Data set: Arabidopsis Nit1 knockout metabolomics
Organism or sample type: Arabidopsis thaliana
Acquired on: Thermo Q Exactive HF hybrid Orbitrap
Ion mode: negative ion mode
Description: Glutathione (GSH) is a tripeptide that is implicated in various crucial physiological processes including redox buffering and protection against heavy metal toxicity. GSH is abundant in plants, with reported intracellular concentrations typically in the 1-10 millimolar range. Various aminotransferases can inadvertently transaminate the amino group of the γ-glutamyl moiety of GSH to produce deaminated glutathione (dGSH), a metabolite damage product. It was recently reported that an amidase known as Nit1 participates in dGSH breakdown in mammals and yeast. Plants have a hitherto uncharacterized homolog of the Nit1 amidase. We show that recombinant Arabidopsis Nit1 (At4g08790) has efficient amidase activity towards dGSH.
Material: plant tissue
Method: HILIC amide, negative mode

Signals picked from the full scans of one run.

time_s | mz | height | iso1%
391 | 369.0829 | 8.1e5 | 18
391 | 432.1008 | 3.2e5 | -
391 | 392.1041 | 2.5e5 | 46
392 | 404.0694 | 4.9e5 | 15
392 | 279.0270 | 4.3e5 | 6
392 | 112.9844 | 3.1e5 | -
393 | 247.0724 | 2.1e6 | 12
393 | 133.0496 | 1.4e6 | -
393 | 99.0075 | 9.5e5 | -
393 | 343.0673 | 6.9e5 | 16
393 | 442.1293 | 6.7e5 | -
393 | 310.0684 | 4.9e5 | 12
393 | 182.0312 | 2.5e5 | -
393 | 187.8604 | 9.2e5 | -
393 | 162.8381 | 8.2e5 | -
393 | 546.1772 | 3.8e5 | -
393 | 172.0608 | 2.5e5 | -
394 | 257.8193 | 2.1e6 | -
394 | 259.8162 | 7.1e5 | -
394 | 193.8150 | 5.0e5 | -
394 | 85.0282 | 3.8e5 | -
394 | 255.8222 | 2.3e6 | -
394 | 153.8676 | 9.0e5 | -
394 | 71.0125 | 3.3e5 | -
394 | 96.9589 | 2.0e6 | -
394 | 205.8392 | 9.3e5 | -
394 | 215.8682 | 3.1e5 | -
395 | 250.0941 | 9.3e5 | 10
395 | 207.8363 | 7.5e5 | -
395 | 572.0609 | 7.5e5 | -
395 | 320.9594 | 3.9e5 | -
395 | 351.1200 | 2.5e6 | 17
395 | 123.0258 | 1.0e6 | -
395 | 354.1563 | 1.0e6 | -
395 | 100.9324 | 8.6e5 | -
395 | 123.0287 | 5.5e5 | -
395 | 158.8460 | 5.5e5 | -
395 | 496.0974 | 4.9e5 | 27
395 | 371.0987 | 3.9e5 | 29
395 | 170.8324 | 3.0e5 | -
395 | 163.8387 | 2.7e5 | -
395 | 477.0798 | 2.6e5 | -
395 | 717.2181 | 2.5e5 | -
396 | 134.8936 | 4.1e6 | -
396 | 85.0282 | 9.6e5 | -
396 | 214.9960 | 7.1e5 | -
396 | 226.0121 | 6.0e5 | -
396 | 92.9267 | 4.8e5 | -
396 | 548.1782 | 3.9e5 | -
396 | 226.9323 | 3.4e5 | -
396 | 319.0980 | 3.1e5 | -
396 | 263.0232 | 3.4e6 | 9
396 | 427.1612 | 2.4e6 | -
396 | 111.0076 | 2.1e6 | -
396 | 471.1510 | 1.3e6 | 29
396 | 145.0132 | 1.2e6 | -
396 | 609.1473 | 1.2e6 | 31
396 | 228.0372 | 1.1e6 | -
396 | 317.1009 | 9.1e5 | -
396 | 273.0748 | 8.3e5 | -
396 | 233.0304 | 6.0e5 | -
396 | 164.8386 | 5.5e5 | -
396 | 563.1772 | 4.9e5 | -
396 | 227.0064 | 4.5e5 | -
396 | 227.0583 | 3.9e5 | -
396 | 214.0715 | 3.8e5 | -
396 | 301.0204 | 3.6e5 | -
396 | 645.1238 | 3.5e5 | -
396 | 369.0830 | 3.1e5 | -
396 | 607.1679 | 2.8e5 | -
396 | 325.0932 | 2.6e5 | -
397 | 129.0183 | 2.5e6 | 9
397 | 367.0937 | 1.1e6 | 17
397 | 80.9736 | 9.1e5 | -
397 | 72.9418 | 5.7e5 | -
397 | 183.0154 | 4.8e5 | -
397 | 94.9238 | 1.2e6 | -
398 | 112.9868 | 1.9e6 | 5
398 | 220.0283 | 1.8e6 | -
398 | 373.0810 | 1.2e6 | 17
398 | 179.1070 | 9.6e5 | 11
398 | 70.9448 | 7.9e5 | -
398 | 87.0075 | 7.0e5 | -
398 | 147.0289 | 6.9e5 | -
398 | 135.8937 | 5.5e5 | -
398 | 139.9979 | 5.3e5 | -
398 | 82.9706 | 5.1e5 | -
398 | 185.0310 | 4.8e5 | -
398 | 375.0701 | 4.5e5 | -
398 | 103.0024 | 3.4e5 | -
398 | 217.0294 | 3.3e5 | -
398 | 179.0377 | 3.2e5 | -
398 | 154.8491 | 3.2e5 | -
398 | 82.9529 | 2.7e5 | -
398 | 116.9274 | 2.6e5 | -
398 | 99.9246 | 2.6e5 | -
398 | 132.8991 | 2.6e5 | -
398 | 130.8881 | 2.6e5 | -
398 | 142.9976 | 3.9e6 | 6
398 | 129.0182 | 3.2e6 | 7
398 | 223.0973 | 1.9e6 | 14
398 | 191.0344 | 1.6e6 | 10
398 | 136.8906 | 1.4e6 | -
398 | 219.0143 | 8.9e5 | 6
398 | 362.0653 | 5.4e5 | -
398 | 156.8463 | 3.5e5 | -
398 | 389.1241 | 3.3e5 | -
398 | 132.9224 | 3.3e5 | -
398 | 112.0392 | 3.0e5 | -
398 | 84.7769 | 3.0e5 | -
398 | 478.1542 | 2.5e5 | -
399 | 353.1721 | 6.4e5 | 20
399 | 428.1646 | 5.3e5 | -
399 | 731.1974 | 4.8e5 | 32
399 | 233.0963 | 3.5e5 | 25
399 | 208.9854 | 3.1e6 | -
399 | 191.0191 | 3.1e6 | -
399 | 164.8353 | 2.5e6 | 3
399 | 175.0240 | 2.4e6 | 8
399 | 92.9268 | 2.3e6 | -
399 | 111.0076 | 2.2e6 | 7
399 | 94.9238 | 1.8e6 | -
399 | 208.9342 | 1.6e6 | -
399 | 91.0024 | 1.5e6 | -
399 | 210.9825 | 1.0e6 | -
399 | 85.0282 | 9.2e5 | 4
399 | 215.0325 | 8.7e5 | -
399 | 96.9684 | 7.9e5 | -
399 | 182.0313 | 7.5e5 | -
399 | 108.9008 | 7.0e5 | -
399 | 190.0348 | 5.6e5 | -
399 | 115.0024 | 5.6e5 | -
399 | 110.8978 | 5.5e5 | -
399 | 188.0922 | 4.6e5 | -
399 | 551.1783 | 4.5e5 | -
399 | 441.1171 | 4.4e5 | -
399 | 161.8415 | 3.8e5 | -
399 | 133.0131 | 3.8e5 | -
399 | 181.0170 | 3.7e5 | -
399 | 83.0126 | 3.5e5 | -
399 | 341.1247 | 3.4e5 | -
399 | 321.1558 | 3.2e5 | -
399 | 194.9054 | 2.9e5 | -
399 | 96.9209 | 2.9e5 | -
399 | 165.0396 | 2.8e5 | -
399 | 255.0348 | 2.6e5 | -
399 | 236.9294 | 2.6e5 | -
399 | 349.1870 | 2.6e5 | -
399 | 274.0841 | 2.6e5 | -
400 | 100.0028 | 1.5e6 | -
400 | 71.0125 | 1.5e6 | -
400 | 289.1295 | 1.2e6 | -
400 | 775.1878 | 1.1e6 | 29
400 | 109.0283 | 1.1e6 | -
400 | 204.0297 | 1.1e6 | -
400 | 210.9309 | 1.0e6 | -
400 | 354.1562 | 8.8e5 | 16
400 | 176.0743 | 8.7e5 | -
400 | 120.0113 | 8.4e5 | -
400 | 183.0293 | 8.4e5 | -
400 | 277.0678 | 7.7e5 | -
400 | 101.0232 | 7.4e5 | -
400 | 369.0961 | 6.9e5 | -
400 | 335.1352 | 5.6e5 | -
400 | 132.0444 | 5.4e5 | -
400 | 265.0655 | 4.8e5 | -
400 | 252.0079 | 4.8e5 | -
400 | 405.0780 | 4.6e5 | -
400 | 338.0889 | 4.4e5 | -
400 | 355.1039 | 4.3e5 | -
400 | 161.0083 | 4.1e5 | -
400 | 313.0448 | 3.9e5 | -
400 | 189.0698 | 3.8e5 | -
400 | 366.0958 | 3.5e5 | -
400 | 245.0069 | 2.8e5 | -
400 | 247.1188 | 2.8e5 | -
400 | 231.0984 | 2.6e5 | -
400 | 457.2447 | 2.6e5 | -
400 | 89.0231 | 3.1e6 | -
400 | 117.0182 | 2.7e6 | -
400 | 381.0597 | 2.7e6 | 16
400 | 345.0829 | 1.4e6 | 15
400 | 317.1009 | 1.2e6 | 11
400 | 149.0446 | 8.2e5 | -
400 | 259.0823 | 7.1e5 | -
400 | 172.0066 | 4.1e5 | -
400 | 231.0639 | 3.4e5 | -
400 | 403.1614 | 3.3e5 | -
400 | 221.0300 | 2.0e6 | 7
400 | 155.8647 | 5.8e5 | -
400 | 341.0879 | 2.8e5 | -
401 | 321.0384 | 4.2e6 | 14
401 | 347.0985 | 4.0e6 | 16
401 | 100.0028 | 2.9e6 | -
401 | 631.1525 | 2.5e6 | 27
401 | 72.9918 | 1.5e6 | -
401 | 201.8015 | 1.5e6 | -
401 | 71.2650 | 1.1e6 | -
401 | 108.0206 | 1.1e6 | -
401 | 507.0994 | 9.2e5 | -
401 | 408.0787 | 7.4e5 | -
401 | 203.0556 | 7.2e5 | -
401 | 540.1400 | 7.1e5 | -
401 | 193.8150 | 6.7e5 | -
401 | 241.0465 | 6.6e5 | -
401 | 132.8668 | 6.3e5 | -
401 | 71.2663 | 5.8e5 | -
401 | 143.0340 | 5.5e5 | -
401 | 134.8641 | 4.4e5 | -
401 | 317.1241 | 3.9e5 | -
401 | 263.0772 | 3.9e5 | -
401 | 447.1511 | 3.1e5 | -
401 | 125.0233 | 3.1e5 | -
401 | 154.9976 | 3.0e5 | -
401 | 309.0827 | 3.0e5 | -
401 | 548.1778 | 2.8e5 | -
401 | 419.1097 | 2.7e5 | -
401 | 192.0225 | 2.6e5 | -
401 | 348.0574 | 3.2e6 | 15
401 | 134.8936 | 3.2e6 | -
401 | 480.1185 | 2.7e6 | 18
401 | 133.0495 | 1.3e6 | -
401 | 101.0232 | 9.5e5 | -
401 | 445.9035 | 8.8e5 | -
401 | 152.0013 | 8.1e5 | -
401 | 535.1463 | 7.3e5 | 31
401 | 447.9005 | 7.0e5 | 22
401 | 205.8392 | 6.9e5 | -
401 | 207.8363 | 6.8e5 | -
401 | 231.9314 | 6.6e5 | -
401 | 152.0106 | 5.9e5 | -
401 | 625.1420 | 5.9e5 | -
401 | 459.0784 | 5.6e5 | -
401 | 444.1152 | 4.0e5 | 28
401 | 499.2193 | 3.9e5 | -
401 | 63.4593 | 3.2e5 | -
401 | 263.1169 | 2.9e5 | -
401 | 343.0205 | 2.7e5 | -
402 | 91.0024 | 1.9e6 | -
403 | 254.0154 | 2.2e6 | -
403 | 337.1044 | 9.4e5 | 19
403 | 110.8978 | 8.3e5 | -
403 | 124.9902 | 6.3e5 | -
403 | 358.9945 | 4.9e5 | -
403 | 135.9198 | 4.8e5 | -
403 | 386.0135 | 3.8e5 | -
403 | 236.0046 | 3.4e5 | -
403 | 181.8368 | 3.4e5 | -
403 | 115.0025 | 2.6e5 | -
403 | 360.9914 | 2.5e5 | -
403 | 158.0450 | 4.1e6 | 7
403 | 350.0731 | 5.1e5 | -
403 | 321.0916 | 3.7e5 | -
403 | 162.9390 | 3.3e5 | -
404 | 133.0495 | 2.9e6 | 5
404 | 197.0661 | 2.8e6 | 7
404 | 170.0380 | 5.9e5 | -
404 | 81.0445 | 2.6e5 | -
404 | 463.0491 | 1.1e6 | 20
404 | 219.0143 | 7.9e5 | 7
404 | 118.9296 | 6.3e5 | -
404 | 145.9488 | 3.0e5 | -
404 | 144.0445 | 2.8e5 | 6
404 | 286.8536 | 2.7e5 | -
405 | 377.0449 | 4.8e5 | 22
405 | 253.0021 | 3.5e5 | 13
405 | 124.9903 | 2.2e6 | 2
405 | 203.0821 | 1.8e6 | 11
405 | 327.1299 | 4.2e5 | 15
405 | 287.0442 | 1.0e6 | 14
405 | 233.0777 | 9.3e5 | 10
405 | 143.0452 | 5.2e5 | 6
406 | 248.0330 | 3.8e6 | 10
406 | 415.9563 | 3.5e5 | -
406 | 331.9947 | 3.2e5 | 10
407 | 378.2038 | 4.7e5 | 20
407 | 739.2107 | 4.7e5 | 35
408 | 91.0024 | 1.5e6 | 4
408 | 128.9518 | 7.5e5 | -
409 | 128.9850 | 8.0e5 | -
409 | 343.1070 | 5.2e5 | 18
410 | 61.9870 | 1.7e6 | -
410 | 91.0024 | 1.5e6 | -
411 | 129.9617 | 3.3e6 | -
411 | 339.1086 | 7.0e5 | 17
411 | 377.0647 | 4.0e5 | 15
411 | 128.9673 | 3.2e5 | -
411 | 128.9850 | 1.3e6 | -
411 | 403.1248 | 3.7e5 | -
412 | 128.9689 | 2.7e5 | -
412 | 128.9324 | 1.6e6 | -
413 | 128.9527 | 1.2e6 | -
413 | 130.0860 | 6.1e5 | -
413 | 128.9825 | 4.4e5 | -
413 | 128.9486 | 3.2e5 | -
413 | 101.0232 | 2.7e5 | -
413 | 299.8836 | 2.6e5 | -
414 | 478.0885 | 7.7e5 | 20
414 | 214.0483 | 3.9e5 | -
414 | 130.0861 | 1.1e6 | 10
414 | 384.8396 | 4.5e5 | -
414 | 562.0500 | 3.8e5 | 22
414 | 129.3613 | 2.6e5 | -
415 | 632.7288 | 1.9e6 | 11
415 | 716.6907 | 8.8e5 | 13
415 | 800.6523 | 5.1e5 | 32
415 | 300.8780 | 4.2e5 | -
415 | 468.8014 | 3.9e5 | -
415 | 552.7636 | 3.6e5 | -
415 | 74.2202 | 3.0e5 | -
418 | 385.1143 | 3.3e5 | 20
418 | 61.9870 | 1.5e6 | -
419 | 352.1041 | 8.0e5 | 18
419 | 449.1417 | 2.5e5 | 21
419 | 129.9618 | 2.5e5 | -
420 | 169.0399 | 2.6e5 | 8
421 | 162.0585 | 2.7e5 | -
421 | 181.0710 | 7.3e5 | 5
422 | 327.1299 | 4.7e5 | 13
422 | 351.1569 | 3.8e5 | 18
422 | 325.1076 | 3.4e5 | 10
422 | 389.1126 | 3.6e5 | 16
422 | 277.1194 | 3.3e5 | 17
424 | 220.0823 | 1.7e6 | 9
424 | 101.0232 | 9.0e5 | -
424 | 145.9487 | 6.4e5 | -
424 | 341.1243 | 4.9e5 | 18
424 | 100.0391 | 3.6e5 | -
424 | 130.0862 | 3.6e6 | 7
424 | 266.0883 | 3.0e6 | 10
424 | 119.0338 | 2.2e6 | 4
424 | 351.1774 | 1.2e6 | 16
424 | 214.0483 | 9.4e5 | 9
424 | 593.1735 | 3.0e5 | 25
425 | 130.9566 | 3.9e5 | -
426 | 61.9870 | 3.1e6 | -
426 | 351.0693 | 6.2e5 | 12
426 | 145.9487 | 5.7e5 | -
426 | 71.0125 | 2.9e5 | -
426 | 299.0773 | 2.7e5 | 14
426 | 345.0829 | 2.7e5 | 14
427 | 61.9870 | 2.8e6 | -
428 | 75.0075 | 2.2e6 | -
428 | 330.1197 | 1.7e6 | 16
428 | 352.1041 | 1.2e6 | 17
428 | 379.1361 | 2.6e5 | -
428 | 189.0398 | 2.8e6 | 7
428 | 100.9324 | 4.1e5 | -
429 | 61.9870 | 3.6e6 | -
429 | 196.0279 | 2.3e6 | 5
429 | 142.9976 | 2.1e6 | 5
429 | 99.0075 | 6.4e5 | -
429 | 145.9487 | 5.5e5 | -
429 | 158.9692 | 4.4e5 | -
430 | 89.0231 | 2.0e6 | -
431 | 296.0988 | 1.6e6 | 10
431 | 269.0880 | 7.9e5 | 11
431 | 340.1262 | 6.3e5 | 13
431 | 216.0510 | 5.0e5 | 9
431 | 175.9595 | 4.2e5 | -
431 | 249.0252 | 4.0e5 | 10
431 | 224.0232 | 4.0e5 | -
431 | 159.9854 | 3.2e5 | -
431 | 341.1091 | 2.9e5 | 14
431 | 371.1196 | 2.7e5 | 11
431 | 61.9870 | 3.9e6 | -
432 | 161.0446 | 9.1e5 | -
432 | 210.0438 | 5.9e5 | -
433 | 329.0880 | 3.2e5 | 17
433 | 112.9854 | 1.1e6 | -
433 | 131.0338 | 3.3e5 | -
433 | 112.0392 | 2.6e5 | -
433 | 116.0341 | 2.6e5 | -
433 | 267.0360 | 2.6e5 | 12
434 | 464.0726 | 1.8e6 | 17
434 | 327.1299 | 1.0e6 | -
434 | 100.9324 | 7.9e5 | -
434 | 548.0346 | 2.9e5 | -
434 | 357.1405 | 2.6e5 | 13
435 | 145.9487 | 4.5e5 | -
435 | 129.9746 | 3.5e5 | -
436 | 75.0074 | 3.4e6 | -
436 | 91.0024 | 1.6e6 | -
436 | 162.9390 | 4.7e5 | -
436 | 283.0686 | 2.6e5 | -
436 | 215.1033 | 3.2e5 | -
437 | 259.0494 | 2.8e6 | 8
438 | 71.0125 | 3.7e6 | -
438 | 155.0089 | 8.7e5 | 5
438 | 209.0088 | 6.9e5 | 9
438 | 111.0188 | 5.1e5 | -
438 | 239.0196 | 5.2e5 | 14
439 | 128.9585 | 3.0e6 | -
439 | 148.0427 | 2.5e6 | -
439 | 344.1200 | 2.9e5 | -
439 | 227.0195 | 2.8e5 | -
439 | 340.1250 | 2.0e6 | 12
439 | 98.0235 | 2.7e5 | -
440 | 87.0075 | 1.8e6 | 5
440 | 91.0024 | 1.7e6 | -
